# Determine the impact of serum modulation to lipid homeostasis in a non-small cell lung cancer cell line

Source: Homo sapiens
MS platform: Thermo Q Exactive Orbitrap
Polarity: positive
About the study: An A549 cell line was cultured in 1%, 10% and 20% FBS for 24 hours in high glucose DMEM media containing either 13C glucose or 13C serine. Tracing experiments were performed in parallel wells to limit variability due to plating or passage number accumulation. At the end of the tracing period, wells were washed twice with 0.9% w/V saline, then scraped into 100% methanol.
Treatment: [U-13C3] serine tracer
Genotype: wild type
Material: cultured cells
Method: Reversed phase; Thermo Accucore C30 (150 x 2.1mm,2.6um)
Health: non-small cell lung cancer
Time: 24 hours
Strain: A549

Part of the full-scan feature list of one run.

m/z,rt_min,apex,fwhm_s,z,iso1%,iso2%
329.156,14.78,1.5e5,259,-,-,-
668.443,14.78,1.3e5,7,1,40,-
640.412,14.79,1.9e5,6,1,42,-
821.355,14.81,2.7e5,8,1,35,-
780.229,14.81,1.5e5,18,1,49,-
647.511,14.81,1.3e5,11,1,45,-
776.296,14.82,7.1e5,8,1,31,-
758.285,14.82,5.9e5,6,1,29,-
376.297,14.82,2.4e5,15,-,-,-
798.278,14.83,3.9e5,7,1,31,-
793.323,14.83,2.0e5,8,1,35,-
792.311,14.83,9.5e4,9,-,-,-
697.657,14.84,3.7e5,8,1,51,13
303.304,14.84,1.2e5,11,-,-,-
321.315,14.85,6.2e5,12,1,22,-
722.533,14.85,1.4e5,10,-,-,-
746.519,14.85,1.0e5,120,1,51,-
612.163,14.86,5.6e5,62,1,52,-
796.262,14.86,3.4e5,9,1,36,-
791.307,14.86,3.4e5,8,-,-,-
819.338,14.87,3.6e5,8,1,29,-
341.156,14.89,9.7e4,93,-,-,-
614.161,14.91,1.6e5,60,-,-,-
369.336,14.91,1.1e5,8,-,-,-
554.515,14.92,9.7e4,16,1,50,-
441.297,14.95,2.6e5,88,-,-,-
522.473,14.95,2.4e5,10,-,-,-
606.449,14.99,1.4e5,16,-,-,-
650.475,15.02,1.0e5,9,-,-,-
867.517,15.05,2.6e5,8,1,64,24
442.301,15.05,8.8e4,71,-,-,-
673.527,15.06,3.5e5,10,1,35,11
420.318,15.06,1.7e5,58,-,-,-
464.373,15.06,1.5e5,83,1,34,-
911.481,15.07,4.5e5,9,1,49,16
748.549,15.08,1.0e5,9,-,-,-
969.438,15.08,9.0e4,8,1,53,-
419.315,15.10,5.7e5,62,-,-,-
488.394,15.10,1.1e5,34,-,-,-
704.522,15.11,4.2e5,13,1,37,-
433.331,15.12,2.0e5,31,1,26,-
580.433,15.12,9.8e4,11,-,-,-
350.341,15.12,9.2e4,7,-,-,-
647.422,15.13,2.8e5,7,1,46,-
810.528,15.17,1.2e5,16,-,-,-
682.459,15.25,1.7e5,7,-,-,-
710.490,15.28,1.1e5,8,1,49,-
665.432,15.28,1.0e5,7,1,44,-
676.491,15.28,1.6e5,21,-,-,-
666.506,15.28,1.1e5,12,1,47,-
860.543,15.30,1.9e5,8,1,60,-
580.514,15.32,1.9e5,10,1,32,-
758.285,15.32,1.0e5,6,-,-,-
791.307,15.33,2.1e5,8,1,28,-
587.501,15.33,8.5e4,24,-,-,-
582.544,15.36,1.5e5,12,-,-,-
886.559,15.40,5.5e5,8,1,53,15
891.514,15.40,1.1e5,8,1,54,-
692.521,15.47,1.5e5,20,1,39,-
836.543,15.47,1.3e5,9,1,56,-
671.242,15.48,2.0e5,25,1,54,-
791.307,15.49,2.4e5,6,1,28,-
698.511,15.50,9.8e4,12,-,-,-
730.538,15.51,1.7e5,11,1,59,-
398.362,15.51,9.2e4,9,-,-,-
758.285,15.51,8.7e4,5,-,-,-
670.241,15.55,3.9e5,25,-,-,-
661.527,15.57,1.7e5,9,1,46,-
388.357,15.58,9.7e4,7,-,-,-
666.427,15.60,2.3e5,6,1,45,-
694.458,15.60,1.1e5,6,1,42,-
649.401,15.62,2.5e5,6,1,38,-
638.556,15.63,9.8e4,11,-,-,-
798.562,15.65,1.0e5,13,1,42,-
463.378,15.68,1.8e5,8,1,24,-
739.505,15.68,1.1e5,5,1,39,-
485.360,15.68,1.0e5,6,-,-,-
774.564,15.68,9.5e4,12,-,-,-
791.307,15.69,3.6e5,6,1,33,-
774.280,15.69,1.7e5,6,1,31,-
689.179,15.70,1.2e5,21,-,-,-
796.262,15.70,9.8e4,6,-,-,-
688.179,15.73,2.6e5,22,-,-,-
626.215,15.74,2.5e5,15,1,40,25
447.346,15.74,2.1e5,38,-,-,-
852.553,15.75,1.9e5,9,1,56,25
876.290,15.75,1.6e5,6,1,33,-
758.285,15.75,1.5e5,5,1,31,-
793.323,15.75,1.5e5,5,1,41,-
858.278,15.75,1.1e5,6,-,-,-
397.146,15.76,4.4e5,183,1,17,-
886.559,15.77,5.3e5,6,1,52,17
724.506,15.77,3.9e5,12,1,46,-
891.514,15.77,1.3e5,7,1,49,-
701.430,15.78,2.4e5,12,1,47,-
735.564,15.78,1.2e5,11,1,50,-
896.256,15.79,8.8e4,10,-,-,-
874.274,15.80,2.4e5,9,1,36,-
469.328,15.81,1.1e5,35,-,-,-
719.568,15.81,1.0e5,14,-,-,-
